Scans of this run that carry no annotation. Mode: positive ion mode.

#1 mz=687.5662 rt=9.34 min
109.0649 2
109.0946 2
121.1030 2
161.1317 1
243.1562 1
261.1743 4
263.1628 1
329.2397 2
448.3645 1
533.4132 1
560.4988 4
601.4970 2
602.4959 2
631.5101 3
657.4861 2
657.5259 5
673.5088 1
684.5432 5
685.3101 2
685.3788 1
685.5509 68
687.5660 100

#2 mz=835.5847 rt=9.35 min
147.1127 2
158.9590 3
194.1397 2
205.0568 2
226.9523 8
241.0564 2
242.0528 3
243.0488 3
264.2494 1
282.0737 1
340.1764 1
341.1305 2
448.0978 2
701.5130 2
761.5023 2
776.5886 3
831.5536 3
832.5571 2
832.6512 2
833.3829 2
833.5730 38
835.5870 100

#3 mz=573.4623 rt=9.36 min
105.0620 1
108.0897 2
121.0981 1
159.1085 1
164.9159 2
173.1277 1
177.1494 1
246.1722 1
262.2608 2
291.2012 1
293.2137 2
298.1925 1
299.1971 1
311.2464 1
437.2556 1
439.3669 1
493.3531 1
571.4515 9
571.5915 2
573.4644 100

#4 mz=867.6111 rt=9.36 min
243.0593 2
385.1552 2
453.2257 1
659.5281 2
791.5582 3
793.5676 1
794.5547 2
807.5847 2
808.5834 1
833.5789 3
834.5817 2
835.5841 5
836.4954 1
836.5873 3
837.5959 2
847.5898 1
849.5914 2
863.5898 2
864.5771 5
865.3807 2
865.5923 57
867.6074 100

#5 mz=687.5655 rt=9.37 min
135.1156 2
147.1153 1
164.9173 2
232.9062 1
330.2497 2
341.2439 3
409.3071 4
447.3724 2
477.3631 2
560.4363 2
560.5003 4
561.4995 3
601.5091 1
657.5427 2
659.5410 1
667.5312 2
669.5092 2
684.5276 5
685.2729 1
685.3528 3
685.5493 82
687.5665 100

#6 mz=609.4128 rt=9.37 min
147.1051 6
161.1371 6
164.9222 20
239.0467 5
328.2418 5
331.2001 6
389.2485 7
447.2870 5
457.2284 10
544.4020 7
544.5095 42
545.5060 28
546.5207 7
569.3000 11
569.3826 42
570.3707 13
574.5585 8
589.4119 6
606.4932 100
607.2814 6
607.3604 8
607.4784 64

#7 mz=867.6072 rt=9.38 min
231.0579 1
243.0617 5
385.1525 2
659.5377 3
660.5425 1
793.5678 3
794.5799 1
806.5792 1
807.5914 3
808.6010 2
833.5586 4
834.5645 3
835.5854 9
836.5853 5
837.5963 4
838.5823 1
849.5901 2
863.5568 1
863.5897 1
864.5909 3
865.5925 56
867.6093 100

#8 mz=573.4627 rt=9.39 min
95.0854 1
107.0837 1
119.0822 1
123.0992 2
147.0900 2
148.0842 2
159.1107 2
164.9153 3
177.1631 3
183.1207 1
189.0841 1
189.1585 2
202.1393 1
216.0812 1
231.1689 3
236.1583 2
239.1738 1
392.2491 1
570.3857 3
571.3760 2
571.4550 12
573.4604 100

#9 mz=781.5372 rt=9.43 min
135.1161 5
146.9814 7
184.0702 6
231.0614 6
232.9072 17
243.0625 11
257.0795 7
702.5157 4
709.4758 6
721.4865 6
724.4738 5
747.4941 6
749.4963 12
750.5108 4
752.5156 5
777.5724 6
777.6461 7
778.5365 5
778.5984 7
779.5071 17
779.6078 11
781.5401 100

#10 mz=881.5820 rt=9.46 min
218.9261 15
226.9515 35
235.0463 20
236.0484 16
333.0910 15
341.1309 17
807.5196 15
811.5710 18
833.6125 21
847.5527 25
848.5959 23
849.5667 45
850.5852 37
863.5267 18
864.5379 15
877.6442 20
878.4832 15
878.5732 22
878.6171 20
879.3114 17
879.5016 37
879.6016 100

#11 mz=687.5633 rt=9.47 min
163.1364 1
164.9181 1
165.0852 1
191.0746 1
226.1163 1
273.1839 3
341.2465 1
545.4282 1
560.5026 1
585.5016 1
613.4790 1
613.5359 1
657.4417 1
667.5500 1
671.5158 1
673.5145 1
684.4288 1
684.5289 4
685.2927 1
685.5499 47
685.6423 1
687.5637 100

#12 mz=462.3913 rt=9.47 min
100.0321 3
112.0697 3
121.0974 6
123.1126 9
124.0720 5
126.0503 10
137.0807 3
138.0518 4
152.0643 4
163.1030 4
164.1107 4
166.0817 3
176.1409 3
177.1245 4
180.1350 2
192.1350 9
194.1501 13
195.1514 2
204.1359 8
205.1214 3
222.1459 100
223.1511 13

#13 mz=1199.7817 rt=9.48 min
299.0583 2
430.8861 2
816.6053 2
817.6014 2
1196.7677 2
1197.6942 5
1197.7736 8
1199.7800 100

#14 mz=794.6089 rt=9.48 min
149.1300 3
158.9637 3
164.9111 3
182.0822 5
187.1405 3
193.0914 4
219.1144 4
220.0895 7
232.9092 4
301.1149 3
302.1628 2
632.5686 3
699.4427 2
730.5596 2
763.4735 3
778.6428 3
791.4553 2
791.5446 5
791.6086 9
792.5735 6
792.6235 7
794.6106 100

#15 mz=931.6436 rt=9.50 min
117.0851 4
157.1066 3
215.1478 5
226.9435 5
298.9986 3
437.1665 3
794.5985 22
795.5583 7
795.6156 12
796.6271 6
817.5889 3
853.5723 3
865.5803 4
927.5098 7
927.6384 15
927.6979 5
928.6249 24
928.6843 11
929.2200 6
929.3615 3
929.6155 44
931.6467 100

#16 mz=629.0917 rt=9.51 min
133.0980 12
149.1330 10
175.1336 12
226.9546 27
233.1736 10
300.0647 10
560.4929 86
561.4966 39
562.5158 46
563.5136 12
564.5226 11
565.4506 11
580.5410 21
581.5550 14
592.5432 20
610.5400 34
611.5523 21
622.4039 12
626.4697 24
627.4868 37
627.5511 13
629.0929 100

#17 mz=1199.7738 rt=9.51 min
109.0821 5
226.9441 9
241.1358 5
294.9360 8
355.0452 8
445.1198 7
637.5630 5
992.7028 5
1197.4557 5
1197.7750 18
1199.7831 100

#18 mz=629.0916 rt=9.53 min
223.0560 1
372.2521 2
389.2445 2
409.2636 2
560.5040 10
561.4996 4
562.4499 2
562.5165 11
563.3860 3
563.5165 5
564.5001 2
610.5564 7
611.5272 1
611.5695 2
612.5845 2
626.4210 2
626.4675 3
626.5024 3
627.4012 2
627.4600 4
627.5034 8
629.0919 100

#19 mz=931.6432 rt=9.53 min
186.1224 2
226.9458 2
235.1660 2
352.8958 2
737.5000 2
794.4425 1
794.6120 7
795.5411 2
795.6115 9
796.6335 2
853.5769 2
864.6343 1
865.6037 3
927.3885 2
927.5837 6
927.6327 6
927.7238 3
928.4124 2
928.6343 8
929.2054 1
929.6259 17
931.6439 100

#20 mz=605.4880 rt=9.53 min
153.0870 3
154.0828 4
164.9082 3
174.1211 4
199.1423 5
233.1434 6
539.4404 27
540.3928 4
540.4361 3
540.4630 8
544.5085 6
602.4884 4
603.3802 4
603.4575 10
603.4913 13
603.5488 7
605.4944 100

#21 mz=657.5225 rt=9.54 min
95.0584 1
95.0793 2
135.1161 1
149.1061 1
164.9185 2
179.1888 1
226.9494 1
249.1599 1
320.8639 1
334.2086 2
405.3206 2
421.3027 2
433.2793 1
522.2294 1
586.5131 3
587.5223 3
591.4793 2
641.5239 2
653.4146 2
655.4922 12
655.6146 3
657.5215 100

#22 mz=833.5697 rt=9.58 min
158.9583 10
216.9162 3
226.9490 22
243.0611 3
270.9818 4
699.5533 3
776.5911 3
778.5737 6
805.4470 3
805.5295 3
816.5954 3
829.4944 3
829.5740 3
829.6270 3
829.6788 5
830.5623 9
830.6097 8
830.6619 6
831.4875 3
831.5635 13
831.6562 7
833.5734 100

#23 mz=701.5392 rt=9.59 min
158.9635 8
184.0736 5
226.9505 25
376.2869 8
562.5129 12
563.5123 12
565.4492 5
645.3606 32
646.3651 22
653.5546 5
657.5244 13
658.5115 6
680.6309 9
681.6176 5
683.5347 7
684.5775 5
698.4835 9
698.5334 8
698.6478 9
699.5366 24
699.6465 5
701.5412 100

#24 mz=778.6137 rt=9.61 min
158.9571 3
184.0701 4
205.0762 3
211.0647 3
251.1453 3
264.2427 3
264.2625 5
265.1979 3
308.1831 3
641.5203 3
749.4798 5
757.6128 5
758.5793 3
758.6086 5
762.5823 3
763.6717 3
775.4786 5
775.6091 27
776.4609 4
776.5614 13
776.6156 21
778.6171 100

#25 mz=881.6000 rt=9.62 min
226.9478 11
243.0654 5
257.0711 6
261.0750 5
539.4281 6
641.5281 6
675.5004 5
739.4971 6
810.6077 4
819.5807 5
847.5194 5
847.5901 7
848.5878 11
849.5560 13
850.5815 16
851.5787 7
861.6333 5
863.5921 6
877.5827 7
878.5654 7
879.6122 100
881.6089 97

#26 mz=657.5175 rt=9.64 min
124.1130 1
135.1088 1
189.0957 1
201.1141 1
215.1318 1
245.1098 1
314.2148 1
319.2172 1
327.2334 1
421.3248 1
588.5322 1
591.4884 1
641.4577 1
641.5389 4
642.5344 1
654.4600 1
654.4930 1
654.5529 1
655.3323 1
655.3785 1
655.5088 8
657.5201 100

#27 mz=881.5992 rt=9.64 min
146.9829 6
189.1658 4
226.9476 4
229.0347 6
243.0606 6
806.5771 8
807.5593 6
811.5925 5
815.5273 6
847.5828 17
848.5919 14
849.5134 7
849.5639 15
850.5095 4
850.5538 6
850.6064 12
877.5671 5
878.6074 8
878.6721 4
879.3947 6
879.5990 91
881.6016 100

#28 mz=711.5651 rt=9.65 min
109.0885 3
133.1057 2
149.1247 3
150.1310 3
158.9255 2
164.9208 3
187.1215 4
301.2160 2
574.4934 5
575.5095 5
641.4975 6
642.5022 3
643.5244 3
685.5212 4
707.5490 3
708.4323 3
708.5109 2
708.5651 8
709.4370 5
709.5056 6
709.5616 11
711.5584 100

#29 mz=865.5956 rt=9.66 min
226.9493 1
243.0632 2
270.0848 2
657.5256 4
658.5340 1
791.5657 3
805.5668 3
806.5840 2
807.5847 1
815.5586 1
833.5706 30
834.5726 18
835.5697 5
836.5761 2
845.5449 1
847.5005 1
847.5872 6
848.5932 4
862.5854 1
863.4650 2
863.5873 6
865.5936 100

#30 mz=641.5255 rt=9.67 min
95.0842 1
119.0789 1
137.1317 1
175.1433 1
200.9382 2
211.1355 1
232.8889 1
283.2651 2
311.2969 2
353.2672 1
363.2505 2
367.2569 1
379.2719 2
421.3217 1
489.4059 1
621.4203 2
623.4623 1
623.5140 1
639.3752 1
639.4636 2
639.4969 3
641.5266 100

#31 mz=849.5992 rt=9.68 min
243.0608 5
257.0829 2
270.0810 1
561.3497 2
641.5300 2
775.5600 3
776.5722 3
778.6121 2
779.6359 2
789.5373 2
789.5736 3
790.5745 2
817.5779 7
818.5837 4
819.5931 3
831.5212 1
831.5632 2
846.5713 1
846.6313 3
847.5797 8
847.6798 1
849.6010 100

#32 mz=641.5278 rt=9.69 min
161.1159 2
163.1168 2
209.1142 2
283.2569 2
285.2280 2
303.1933 2
311.2636 3
311.2947 4
312.2919 2
313.1936 2
331.2088 2
389.2481 3
400.4667 2
409.2586 2
409.7569 2
447.1685 2
447.2913 4
574.5112 3
621.4422 2
638.5303 2
639.4982 4
641.5283 100

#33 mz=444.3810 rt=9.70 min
167.1557 1
178.0822 15
179.0935 6
192.0985 2
202.8046 1
206.1197 1
220.1272 1
248.1104 1
262.1651 1
274.2336 1
444.3816 100

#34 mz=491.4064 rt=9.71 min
183.0511 5
215.0643 4
220.1437 4
226.9605 6
230.0529 4
491.4069 100

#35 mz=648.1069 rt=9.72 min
137.1278 3
163.1516 3
164.9175 4
175.1359 5
186.1241 5
191.1808 3
205.1932 3
219.1523 4
232.9022 7
273.1638 4
380.2485 4
617.5367 3
621.4283 3
627.5140 5
628.5382 5
644.5108 5
645.4405 10
645.4775 15
645.5335 10
646.4484 7
646.5127 8
648.1080 100

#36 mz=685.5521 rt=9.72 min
95.0827 1
107.9553 1
113.0188 1
205.1209 1
277.1830 1
383.2505 1
393.2158 1
587.4739 1
641.4224 2
641.5182 7
642.4634 1
642.5305 2
657.4403 1
664.6107 1
669.5731 1
682.4045 1
682.4551 3
682.5099 3
682.5849 2
683.5101 7
683.8614 1
685.5500 100

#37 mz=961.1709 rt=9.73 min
158.9663 3
206.1313 2
235.1591 3
294.9377 3
491.4082 62
492.3538 4
492.4075 18
493.4146 7
505.3207 3
737.5226 2
822.4775 3
822.6395 4
823.6424 2
830.6402 2
956.6399 2
957.6444 4
957.7034 3
957.7529 2
958.5970 3
958.6810 8
959.6305 10
961.1712 100

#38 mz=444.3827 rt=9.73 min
152.0668 2
178.0851 15
179.0865 5
180.0628 11
192.1037 3
193.0974 2
206.1247 2
220.1258 3
234.1429 2
236.1263 2
262.1640 2
274.1539 2
444.3823 100

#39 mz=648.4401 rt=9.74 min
137.1272 1
142.9335 1
164.9194 3
186.1268 1
226.9471 1
232.9087 1
233.1804 1
380.2518 1
409.2671 1
438.2738 1
447.2878 1
505.3299 1
525.8433 1
621.4253 1
628.7604 1
645.4807 2
645.5129 2
645.5749 1
646.4341 1
646.4897 1
646.5595 2
648.4376 100

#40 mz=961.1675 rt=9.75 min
158.9472 1
186.1215 2
215.1409 1
226.9503 6
244.1572 1
294.9285 2
299.1656 1
326.8716 1
491.4037 10
492.4047 3
659.4864 1
659.5358 2
679.4600 2
822.6538 2
927.6108 2
944.7162 1
957.5818 2
957.6372 2
958.6642 3
959.6062 7
959.6525 8
961.1711 100

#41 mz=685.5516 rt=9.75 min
109.0635 1
175.0680 1
201.1181 1
201.1582 1
226.9446 1
260.1664 1
263.1692 1
302.2806 1
559.4796 1
641.5314 5
642.4438 1
642.5284 3
653.4384 1
664.5895 1
665.5994 1
682.4632 1
682.5028 2
682.5433 1
683.4346 2
683.5278 5
683.6118 1
685.5495 100

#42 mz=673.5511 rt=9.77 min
161.1254 1
177.0894 1
189.1658 1
200.9484 2
274.1959 1
308.1930 1
333.3149 1
437.3357 1
605.5098 1
606.5414 1
640.5410 1
641.5011 2
641.5560 1
642.5253 2
648.7808 1
655.5200 1
657.5054 2
670.4957 1
670.5500 1
671.3873 1
671.5258 8
673.5495 100

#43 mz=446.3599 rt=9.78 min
176.0485 2
178.0533 4
178.0881 6
179.0845 3
180.0607 69
181.0580 5
182.0744 2
194.0831 3
221.1102 2
222.1139 3
236.1273 3
250.1496 3
251.1522 3
264.1573 4
276.1905 2
278.1343 2
292.1880 6
306.1984 3
334.2217 4
444.3764 29
446.3556 100

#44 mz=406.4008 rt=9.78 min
95.0827 10
109.0745 5
110.0884 7
121.0967 33
122.0984 6
135.0011 10
138.0938 8
138.1241 100
139.1261 13
268.2967 41
269.3040 8
350.3341 5
406.4047 31

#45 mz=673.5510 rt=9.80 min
109.0973 1
121.0856 1
142.9197 1
164.9238 2
200.9545 4
232.1731 1
275.1876 1
336.9319 1
368.3136 1
437.3298 1
467.3664 1
606.5381 1
608.4922 1
608.5168 1
622.5359 1
626.4866 1
641.5284 2
642.5375 2
653.5710 1
670.5874 2
671.5345 9
673.5496 100

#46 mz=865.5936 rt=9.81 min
158.9615 17
226.9518 23
274.0874 5
642.4694 4
653.5434 5
658.4874 5
659.5273 10
659.5704 5
660.5440 9
796.5826 7
796.6318 8
831.5461 13
832.5605 11
833.5278 7
833.5709 11
834.5089 7
834.5679 8
861.5495 6
862.5667 8
863.4895 5
863.5684 15
865.5913 100

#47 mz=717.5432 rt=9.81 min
121.0983 3
164.9196 6
226.9480 4
232.9048 4
243.9405 5
292.1715 2
303.1531 2
325.2062 2
340.1249 2
424.3195 3
497.1973 2
497.2815 3
563.4607 2
650.5471 4
651.5764 2
659.5346 6
660.5400 3
714.5574 8
714.6318 2
715.4143 5
715.5505 21
717.5468 100

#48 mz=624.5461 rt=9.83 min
146.0919 17
147.0975 19
148.1048 6
149.1253 7
216.1718 8
226.9536 11
228.1748 8
284.2301 9
285.2432 7
296.2306 9
311.2740 7
340.3606 9
352.2986 14
420.3638 7
477.9879 12
540.0027 20
558.0098 10
622.0254 100
622.5079 7
622.9993 11
623.0349 14
624.5505 98

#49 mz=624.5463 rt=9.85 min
146.0936 13
147.1000 21
148.1066 5
160.1053 5
216.1716 8
284.2341 12
285.2384 5
296.2265 5
311.2978 6
340.3573 6
352.2984 11
393.9633 5
420.3607 10
477.9747 5
488.4223 4
540.0090 9
558.0118 6
621.9092 5
621.9621 7
622.0264 51
623.0364 12
624.5449 100

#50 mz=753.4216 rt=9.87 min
226.9543 5
301.1588 5
496.2706 5
551.3295 5
552.3252 5
614.5211 7
615.5494 4
620.5545 7
621.5543 6
685.4352 100
685.5447 14
686.3466 11
686.4333 46
686.5449 6
687.4448 9
705.5146 7
706.5087 5
749.5424 11
749.5818 6
750.5444 11
751.5267 6
751.5654 8

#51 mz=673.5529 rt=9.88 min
200.9535 1
467.3794 1
608.4928 1
641.4995 1
641.5447 1
642.5323 1
670.5607 1
671.4260 1
671.5494 1
671.6097 1
673.5521 100

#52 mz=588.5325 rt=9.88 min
137.1252 4
265.2730 4
307.2953 3
453.1862 3
453.2358 4
555.5692 3
558.4639 4
573.4206 4
585.4589 6
588.5342 100

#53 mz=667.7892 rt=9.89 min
158.9604 25
191.1797 17
226.9261 21
226.9550 59
233.1678 18
311.2918 36
394.3495 16
409.2747 17
496.2558 48
497.2687 21
551.3318 17
552.3367 19
553.3251 18
600.4994 16
600.5425 16
602.4694 20
608.3668 18
608.4001 27
665.4341 16
665.4921 32
665.5975 33
667.7891 100

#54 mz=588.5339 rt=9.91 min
135.1146 1
158.9618 1
199.0825 1
226.9499 2
251.1966 1
264.2622 3
305.2885 1
337.9521 1
453.2497 2
465.2328 1
586.4895 1
586.5562 1
588.5336 100

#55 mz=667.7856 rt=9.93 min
157.1036 1
158.9622 1
226.9471 3
311.2957 3
312.2995 1
350.7303 1
387.2325 1
389.2121 1
429.0841 1
447.2870 1
496.2791 1
496.3250 1
497.2696 1
505.3088 1
505.3340 1
648.0960 1
664.5376 1
665.4621 1
665.5342 2
667.7874 100

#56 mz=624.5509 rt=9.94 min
137.1281 3
146.0928 14
147.1004 24
148.1043 6
160.1100 6
214.1551 2
216.1737 9
216.9221 3
228.1662 2
284.2365 11
285.2391 3
296.2349 5
311.2914 2
350.2733 2
352.2948 11
420.3611 8
488.4232 5
539.9982 5
556.4854 3
622.0294 24
623.0293 6
624.5510 100

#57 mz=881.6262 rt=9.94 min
146.9793 2
226.9524 2
231.0582 2
243.0513 3
673.5474 3
674.5641 2
807.5189 1
807.5871 2
808.5908 1
810.5845 2
811.5987 2
817.5767 2
821.6219 1
822.6124 2
849.6039 6
850.5972 4
851.5854 2
852.5876 2
863.6195 2
878.5869 2
879.6071 12
881.6238 100

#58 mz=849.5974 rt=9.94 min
158.9568 4
216.9211 6
226.9530 5
231.0493 4
243.0612 6
256.0710 3
257.0722 6
425.2300 5
588.5358 4
641.5303 4
773.5521 5
774.5673 3
775.5597 6
787.5779 6
815.5680 6
816.5383 3
816.5840 3
817.5649 6
818.5742 5
847.3152 3
847.5854 70
849.5962 100

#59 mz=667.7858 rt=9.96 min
175.1327 1
200.9515 1
215.1474 1
226.9517 1
311.2888 2
447.2881 1
467.3078 1
496.3186 1
516.3416 1
621.4158 1
665.4650 1
665.5270 1
665.5850 1
667.7846 100

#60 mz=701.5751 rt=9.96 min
119.0305 1
148.0819 2
158.9611 4
165.0948 1
226.9131 3
226.9482 11
283.2032 3
284.2014 1
362.9170 3
567.4699 2
568.4858 1
601.4670 1
668.5618 2
680.6272 5
682.4380 1
698.5316 2
698.5621 2
698.6287 2
699.4508 3
699.5275 11
699.5612 10
701.5792 100

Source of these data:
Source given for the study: animalia
Acquired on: maXis
Preparation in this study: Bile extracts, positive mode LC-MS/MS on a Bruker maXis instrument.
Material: bile
Method: positive mode LC-MS/MS, maXis
Title: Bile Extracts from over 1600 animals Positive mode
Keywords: Bile Acids, Animals, Bile Salts
